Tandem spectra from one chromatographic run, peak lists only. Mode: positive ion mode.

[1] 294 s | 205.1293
strong (>30%): 205.1286
medium (5-30%): 203.1796 203.0889 202.1041 201.0400 200.1390 199.1165 196.0704 195.0945 194.1016 192.1510 192.0959 187.1490 187.1272 187.0783 180.1283 178.1172 177.1708 165.1048 164.0641 163.9445 161.0377 147.1129 141.0849 141.0684 123.1188 123.0835 87.0423

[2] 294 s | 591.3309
strong (>30%): 589.3003 588.2961 573.3276 573.3120 555.3106 415.2304 401.2389 387.2382 381.2363 379.2127 369.2247 347.1891 249.1480 245.1379 243.1183 231.1267 227.1266 211.0778 205.1189 201.1246 189.1110 157.0998 153.0876 149.0944 143.1067 125.0962 123.0791 95.0851

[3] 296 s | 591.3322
strong (>30%): 589.3356 589.3011 588.2861 575.3196 573.3542 573.3212 555.3126 535.3289 477.2393 433.2626 415.2322 413.2143 347.1824 335.1801 293.1745 251.0987 245.1346 227.1255 225.1120 217.1414 211.0793 179.1000 171.1026 151.0727 143.1073 141.0899 125.0948 123.0786

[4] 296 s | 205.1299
strong (>30%): 205.1317 203.1175 178.1134 170.0695
medium (5-30%): 194.1046 183.1536 174.9998 174.0857 173.1008 165.0922 163.0701 158.1145 149.0219 147.1180 142.0312 122.0602 116.0817 109.0999 108.0310 107.0866 102.0572 87.0776 84.0561
weak (<5%): 178.2204

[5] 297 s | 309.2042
strong (>30%): 309.2019
medium (5-30%): 307.1882 293.2091 291.1958 291.1605 275.1994 274.1873 263.1678 250.1546 245.1923 236.0977 229.1630 223.1315 215.1848 211.0593 205.1227 193.1199 177.0837 169.1235 159.1179 159.0810 149.1288 147.1181 145.0611 140.0809 133.1040 107.0875 95.0497

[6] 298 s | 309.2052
strong (>30%): 309.2022 307.1823 293.2105 291.1966 275.1984 165.0916 151.0978
medium (5-30%): 292.1984 291.2529 290.1757 271.1387 262.1883 247.2058 215.1428 208.1380 197.0993 187.1451 182.1140 177.1255 165.1281 155.0671 146.0710 145.0983 137.0657 125.0947 123.0780 99.0749 95.0836

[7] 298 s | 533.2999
strong (>30%): 533.3064 419.2386 369.2291
medium (5-30%): 531.2906 531.2595 530.3547 518.3298 517.3079 515.2793 475.2668 401.2116 393.2220 391.2029 387.2370 373.2208 373.1903 355.2191 349.1948 327.1773 319.1576 307.1915 251.1587 227.1280 184.0724 177.0950 171.1021 124.0805 123.0793

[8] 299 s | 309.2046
strong (>30%): 309.2021 307.1487 293.2086 293.1785 291.1959 275.1989 273.1849 206.1529 165.1240 163.1103 145.1068 125.0646 105.0698
medium (5-30%): 307.1895 275.1277 263.1745 262.9262 253.1415 247.1664 215.1838 205.1373 189.1702 177.0866 153.0899 139.1110 123.0861 97.0646 82.0668

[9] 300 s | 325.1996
strong (>30%): 325.2032 323.2224 323.1828 309.2093 307.2265 307.1950 306.2067 291.1900 289.1816 279.2387 267.1500 255.1922 242.1760 231.1721 214.1555 210.1442 190.1184 171.0070 162.1324 156.1112 154.1225 139.0735 119.0892 111.0796 110.0970 95.0829
medium (5-30%): 239.1258 84.0810

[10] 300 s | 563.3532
strong (>30%): 563.3561 561.3403
medium (5-30%): 560.3286 559.9399 543.2850 507.3359 505.3130 421.2437 403.2015 387.2039 383.2127 381.1963 371.1454 349.1953 332.2150 277.1397 227.1312 223.1340 222.1419 217.1061 213.1110 207.1383 199.0966 183.1055 171.1073 157.0851 101.0576 99.0767

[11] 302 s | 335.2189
strong (>30%): 335.2201
medium (5-30%): 333.2055 333.1667 319.2642 299.2021 289.2198 273.1954 271.0898 259.1328 238.1399 236.1240 216.1122 211.0928 183.1754 183.1377 177.0892 155.1167 153.1274 151.0776 149.1314 138.1232 135.0770 133.1017 108.0807 107.0878 98.1055 91.0533 89.0568

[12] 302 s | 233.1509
strong (>30%): 233.1516 172.0945
medium (5-30%): 229.0790 219.0536 217.1393 216.1064 213.1123 211.1433 204.0936 201.0941 198.0832 189.1566 183.0839 175.1447 175.1105 173.0786 161.1314 159.0846 153.0905 147.0772 141.0499 139.0734 137.0249 131.0499 123.0045 117.0714 87.0406 83.0694

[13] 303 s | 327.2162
strong (>30%): 327.2128 325.1969 309.2041 307.1913 123.1169
medium (5-30%): 325.1540 308.1895 301.0988 298.1873 293.2151 291.1967 254.1293 233.1137 226.1276 223.1360 209.1145 207.1372 205.1235 171.0824 171.0122 157.1039 153.0916 151.1107 139.0734 125.0994 97.0999 96.0514 77.0053

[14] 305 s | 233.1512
strong (>30%): 233.1509
medium (5-30%): 222.1005 221.1091 216.1383 215.0990 205.0574 204.1531 199.0972 196.1765 194.1545 190.0899 176.1194 174.1015 173.1689 173.1323 173.0983 172.0974 171.1420 169.1582 158.0885 125.0590 123.0815 112.0770 109.0667 93.0695 89.0440 88.0730 87.0424

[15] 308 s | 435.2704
strong (>30%): 435.2708 433.2540
medium (5-30%): 417.2367 416.2376 415.2333 381.2520 336.1858 305.1396 263.1301 260.1734 245.1952 245.1384 241.1587 239.1314 237.1954 227.1259 224.0869 222.0885 195.1026 190.0925 189.1075 184.0721 171.0998 151.1115 133.1106 101.0593 99.0469 97.1036

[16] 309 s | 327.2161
strong (>30%): 327.2133 311.2203 309.2088 300.1677 297.6928 292.2025 291.1965 285.2793 193.1198 169.1220 165.0922 137.0959 126.0928 125.0980 99.0419 97.0998 95.0846
medium (5-30%): 325.1886 280.1827 273.1776 210.0900 193.1613 187.0945 133.1025 123.0784 121.0672 111.0858 100.0438

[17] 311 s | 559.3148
strong (>30%): 559.3229 557.3115 556.3118 541.3015 539.3614 521.3416 447.2702 445.2623 399.1999 355.2028 247.1607 245.1364 227.1263 157.0874 149.0924 107.0846 83.0489
medium (5-30%): 545.3333 540.2810 388.2445 253.1824 209.1501 167.1071 161.0965 151.1101 141.0917 125.0937 121.1038

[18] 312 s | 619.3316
strong (>30%): 617.3656 617.3246 601.3118 599.2874 555.3201 446.2449 445.2397 431.2280 415.2305 413.2242 401.2136 385.2213 383.1973 379.2156 245.1415 227.1267 213.1151 189.1100 157.0881
medium (5-30%): 602.3179 581.3306 427.2375 414.2223 388.2401 351.1569 253.1494 251.1237 190.1308

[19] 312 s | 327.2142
strong (>30%): 327.2137 320.1503 311.2193 309.2018 308.1841 293.2071 291.1962 267.2696 267.1331 248.1365 205.0828 203.1400 202.1240 193.1224 187.1626 185.0823 173.1276 169.1037 165.1278 163.1106 163.0751 155.1124 137.0937 127.0791 123.0804 123.0444 93.0694 83.0493

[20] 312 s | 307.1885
strong (>30%): 299.6819 296.7020 292.1954 291.1930 289.1784 278.0367 275.1997 273.1400 263.2094 249.0691 245.1873 245.0676 230.0997 226.0973 190.1363 189.0851 185.0066 171.1197 169.0882 152.1102 135.0328 134.0711 133.0869 120.0390 109.0617 105.0691 104.0430 89.0618

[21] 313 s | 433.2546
strong (>30%): 433.2541
medium (5-30%): 431.2543 415.2392 375.2163 314.1737
weak (<5%): 431.1988 417.2612 414.2472 399.2357 390.2326 342.1363 335.1595 331.2365 297.1515 291.1578 279.2014 274.1847 238.1700 233.1144 228.1466 210.1589 207.0908 175.1548 165.0908 138.1392 133.0617 125.0957 95.0903

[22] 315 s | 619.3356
strong (>30%): 617.3597 616.3649 602.3248 601.3260 555.3137 537.3090 417.2309 415.2271 413.2118 385.2180 227.1275
medium (5-30%): 600.3586 549.3668 431.2241 416.2327 403.2050 391.2046 383.2076 347.1892 333.1625 263.1311 257.1401 245.1469 228.1287 213.1112 205.0801 171.1006 125.0903

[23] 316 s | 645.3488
strong (>30%): 645.3505 643.3820 643.3431 629.3520 609.3259 591.3146 545.3065 488.2662 457.2398 453.2489 449.2491 421.2254 401.2257 369.2291 347.1959 335.2203 334.2034 290.2077 228.1289 227.1247 213.1107 209.1153 181.1119 165.0692 153.0895 143.1091 119.0913 97.1032

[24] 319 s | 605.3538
strong (>30%): 605.3577 605.3494 603.3805 603.3322 588.3462 587.3467 569.3265 245.1376 228.1287 227.1271 171.1008 125.0952
medium (5-30%): 585.3253 445.2480 427.2364 417.2446 411.2458 401.2256 393.2235 355.2100 303.1510 229.1361 215.1281 213.1110 189.1121 175.0734 163.1101 157.0838

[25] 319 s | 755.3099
strong (>30%): 755.3098
medium (5-30%): 753.4898 753.4253 753.3533 752.4436 752.4133 751.4443 751.3528 735.4554 696.3003 695.2892 635.2607 576.2457 575.2490 515.2159 455.2087 437.2199 423.2368 396.2031 387.2422 335.1666 308.1876 253.1555 227.1274 223.1654 184.0753 183.1067 125.0924

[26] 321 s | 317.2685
strong (>30%): 300.2643 299.2521 298.2406 281.2466 281.1551 280.2619 280.2358 264.2395 256.1662 246.2300 220.2230 215.1456 214.1232 213.1584 200.1279 192.1434 184.0695 183.1455 162.0815 154.1325 152.1520 151.1519 137.0958 137.0645 111.1166 108.0826 97.0997 93.0707

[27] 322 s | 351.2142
strong (>30%): 351.2134
medium (5-30%): 349.2356 349.1971 335.2740 333.2434 317.2451 317.1516 297.1817 291.1917 289.1720 275.1646 269.0669 263.1689 263.0805 237.1343 231.1838 229.1659 211.0920 208.0976 203.1146 161.0933 145.1066 139.1107 133.0963 126.0972 119.0868 98.0679 95.0867

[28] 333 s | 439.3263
strong (>30%): 439.3252 437.1930 201.1847 177.1104 133.0853 89.0594
medium (5-30%): 437.2917 437.2457 405.2754 388.2993 351.2733 328.2018 327.2008 317.1802 294.8423 288.1488 245.2092 230.1302 222.1213 221.1378 182.1595 178.1144 169.1272 159.1199 157.1558 143.1138 131.0703 121.0672

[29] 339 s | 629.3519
strong (>30%): 629.3470 627.3391 626.3221 613.3609 612.3462 611.3476 609.3759 593.3722 593.3330 471.2578 469.2422 441.2504 393.2186 388.2400 387.2356 369.2272 300.1542 288.1659 245.1400 227.1298 225.1112 213.1305 213.1089 167.1045 153.0930 135.1162 109.0626 99.0490

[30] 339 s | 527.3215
strong (>30%): 527.3211 525.3024 509.3076 399.2300 385.2215 355.2082 227.1261 157.0865 143.1053
medium (5-30%): 511.2928 416.7631 369.2183 340.2178 335.2129 291.1909 283.1726 211.1685 189.1163 182.1033 175.1526 173.1180 165.1232 153.0913 125.0976 121.1012 117.0880 111.0779 109.1033

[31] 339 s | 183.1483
strong (>30%): 183.1473 165.0930 156.1366 141.9572 137.1296 123.0794 105.0316
medium (5-30%): 177.9633 170.0559 167.1012 165.1307 157.1413 155.1043 148.0819 147.1134 147.0772 137.0923 125.0611 124.1249 119.0870 106.0298 105.0495 96.0896 95.0905 95.0556 79.0530

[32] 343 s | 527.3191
strong (>30%): 527.3259 525.3279 525.2733 525.0475 507.3574 467.3194 460.3104 435.3181 419.2544 415.2040 343.1495 309.1237 281.1219 239.1553 235.1395 183.1373 177.1623 171.1082 167.1421 165.1306 157.1204 145.1018 143.1102 126.1039 125.0918 109.1040 97.0637 83.0494

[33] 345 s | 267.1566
strong (>30%): 267.1555
medium (5-30%): 253.1192 251.1955 249.1831 249.1453 247.1357 239.1367 233.1572 227.0632 205.1230 203.0751 197.1719 195.1726 191.1165 183.1036 172.0980 167.1242 161.1263 155.1056 151.1068 141.1206 139.1156 137.1412 137.0923 131.0794 125.0613 110.0698 109.0626

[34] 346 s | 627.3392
strong (>30%): 625.4050 625.3231 610.3286 609.3265 453.2509 401.2146 227.1278 209.1196 157.0889
medium (5-30%): 624.3376 611.3408 592.3506 575.4002 437.2107 423.2394 403.2510 385.2206 335.2232 333.2065 268.1744 267.1206 249.1422 191.1056 189.1126 171.0973 135.1150 127.0748 125.0955

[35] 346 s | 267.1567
strong (>30%): 267.1549
medium (5-30%): 265.1422 265.0969 250.1862 243.1297 233.1913 225.1967 225.1480 223.2029 210.1189 205.1999 205.0661 191.1070 176.1511 165.1204 160.0807 159.1162 155.1463 153.0929 152.1154 149.1434 143.0948 133.1269 131.0681 121.0607 119.0848 95.0847 83.0948

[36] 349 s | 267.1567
strong (>30%): 267.1564
medium (5-30%): 260.1353 251.2281 251.1916 250.1502 249.1459 234.1103 218.1158 206.1093 203.1790 177.1102 173.1271 172.1070 169.1556 155.0894 154.0858 151.1102 151.0701 147.1233 137.0992 137.0573 122.1064 111.0774 109.0937 99.0806 99.0430 94.0715 93.0734

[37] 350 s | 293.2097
strong (>30%): 293.2082
medium (5-30%): 283.1355 277.2233 277.1261 275.2023 251.1964 217.1654 213.1527 197.1550 189.1618 183.0999 179.1054 170.1217 167.1447 165.1254 161.0858 153.0918 151.0945 138.0997 137.1318 127.0770 121.1022 111.0795 109.0646 107.0846 99.0786 95.0866 91.0543

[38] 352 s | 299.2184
strong (>30%): 299.2191
medium (5-30%): 297.2398 281.2458 281.2031 267.1431 265.2455 265.2131 257.2421 240.2304 240.0917 239.2341 239.1654 226.1422 182.1245 180.1072 157.1111 155.1054 141.1328 139.1140 139.0685 137.0921 137.0270 112.1212 108.0936 103.0740 98.0994 95.0846 83.0832

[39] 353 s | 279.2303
strong (>30%): 279.2284 263.2341 261.2211 243.2106 239.2671 234.1863 203.1771 187.1464 173.1297 163.1473 161.1311 155.1058 153.0900 149.1337 149.0209 141.1239 137.1311 133.1026 127.0793 123.1189 123.0779 115.0751 111.1181 109.0994 109.0626 107.0887 95.0832 91.0590

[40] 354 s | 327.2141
strong (>30%): 327.2134
medium (5-30%): 325.2329 309.2397 309.2000 306.2643 293.2442 292.1991 291.1939 288.1625 264.2430 263.2002 251.1557 193.1231 181.0906 173.1089 171.0798 145.1015 145.0852 129.0570 125.0925 125.0591 123.1147 120.0588 113.0939 110.1095 109.1041 107.0845 83.0513

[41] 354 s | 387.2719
strong (>30%): 387.2726 371.2418
medium (5-30%): 385.2935 369.2834 247.2077 245.1361 227.1254 193.1531 171.1084
weak (<5%): 372.2447 349.2675 306.2817 293.2856 257.0534 243.1298 225.1510 221.2275 207.1309 203.1829 191.1084 153.0961 137.1342 125.0992 125.0591 123.1235 111.0848 109.0605 95.0845

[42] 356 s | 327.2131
strong (>30%): 327.2123
medium (5-30%): 325.2540 325.2114 323.0455 318.2395 311.2454 310.2385 309.2866 309.2533 309.2142 295.1573 293.2141 291.2305 291.1991 285.2804 276.7289 269.1791 209.1157 198.1174 196.1179 169.1529 161.0953 137.0918 121.1000 114.1300 99.0833 95.0506 87.0424

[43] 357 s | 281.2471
strong (>30%): 281.2506 265.2174 263.2355 262.1825 247.2075 246.2290 245.2252 236.1985 224.1347 221.2056 195.1400 184.1694 179.1412 175.1497 170.1551 169.1297 161.1359 159.0810 137.1297 135.1161 133.1002 121.1035 113.0579 111.1142 109.0989 107.0835 83.0494 81.0701

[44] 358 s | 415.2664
strong (>30%): 415.2661
medium (5-30%): 396.3071 381.2574 119.0857
weak (<5%): 410.3389 397.3134 397.2533 395.2353 378.3044 377.3089 351.2657 334.3092 315.1937 279.2055 265.1067 251.1904 227.1312 185.0773 183.1028 165.1384 161.1390 155.1019 153.0963 139.1110 129.0932 111.0440 99.0827 95.0505

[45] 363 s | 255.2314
strong (>30%): 255.2296 238.2225 237.2218 219.2103 153.1273 149.1322 143.1064 139.1103 109.1003 97.0996
medium (5-30%): 237.1824 221.1879 200.1709 195.1730 185.1527 177.1622 163.1458 150.1372 135.1182 127.1084 125.0954 123.1172 121.1010 111.1122 111.0823 101.0581 85.1009 83.0846

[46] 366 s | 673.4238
strong (>30%): 671.4000 671.3690 658.4268 657.4421 657.4062 657.3988 656.4067 655.3691 654.3705 639.4446 495.3087 467.3056 465.2927 455.2799 447.2921 429.2570 423.2379 413.2200 385.2223 275.1991 257.0915 225.1628 173.0931 167.1062 161.0922 149.0964 137.1304 105.0738

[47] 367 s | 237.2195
strong (>30%): 237.2211 165.1331 151.1458 135.1171 133.1061 125.1335 123.1168 109.0999
medium (5-30%): 220.2142 219.2087 219.1387 202.1553 195.1086 193.1917 181.0567 178.1144 177.1604 159.0861 153.1297 151.1067 141.1253 139.0756 127.0747 125.0603 121.0957 111.0481 99.0430 93.0695

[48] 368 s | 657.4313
strong (>30%): 657.4291 655.4060 655.3710 643.4261 641.4089 639.4274 481.2840 469.3224 451.3204 331.1793 330.2029 277.1816 259.1684 231.1778 227.1284 203.1770 161.1341 121.0986 121.0628
medium (5-30%): 613.4009 419.2461 399.2308 205.1228 192.1209 189.1163 153.0903 150.0966 91.0551

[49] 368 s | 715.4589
strong (>30%): 713.4263 712.4272 697.4847 679.4374 660.4496 597.3522 541.3365 465.2543 455.3586 397.2257 387.2356 369.2278 347.2451 301.1812 277.2154 275.1948 261.1526 259.1693 245.1375 243.1357 228.1417 227.1249 199.1167 171.0988 141.0888 125.0990 111.0764
medium (5-30%): 281.1052

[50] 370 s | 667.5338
strong (>30%): 145.1212
medium (5-30%): 667.5327 665.4202 653.4229 533.3229 481.3146 463.3476 458.2051 437.8849 430.3047 429.2806 428.2141 423.2275 375.2331 368.6829 303.2061 273.1796 242.2033 227.1270 217.1798 199.1082 191.1431 183.1185 175.1155 135.1159 129.0996 125.1012 109.0645

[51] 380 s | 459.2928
strong (>30%): 459.2929
medium (5-30%): 401.2865
weak (<5%): 457.3723 457.3288 443.2860 441.3375 402.2869 382.3167 365.2175 363.3081 238.2224 231.1341 199.1420 191.1054 186.0791 185.1311 183.1196 173.0930 155.1462 155.1041 144.0691 136.0772 135.1207 127.0433 125.0612 111.0795 107.0832 95.0846

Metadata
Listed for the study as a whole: Homo sapiens, environmental samples
MS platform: maXis
Preparation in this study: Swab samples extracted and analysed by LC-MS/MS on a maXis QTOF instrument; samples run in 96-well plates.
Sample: material: house wall surface
Study: Amazon skin and environmental samples
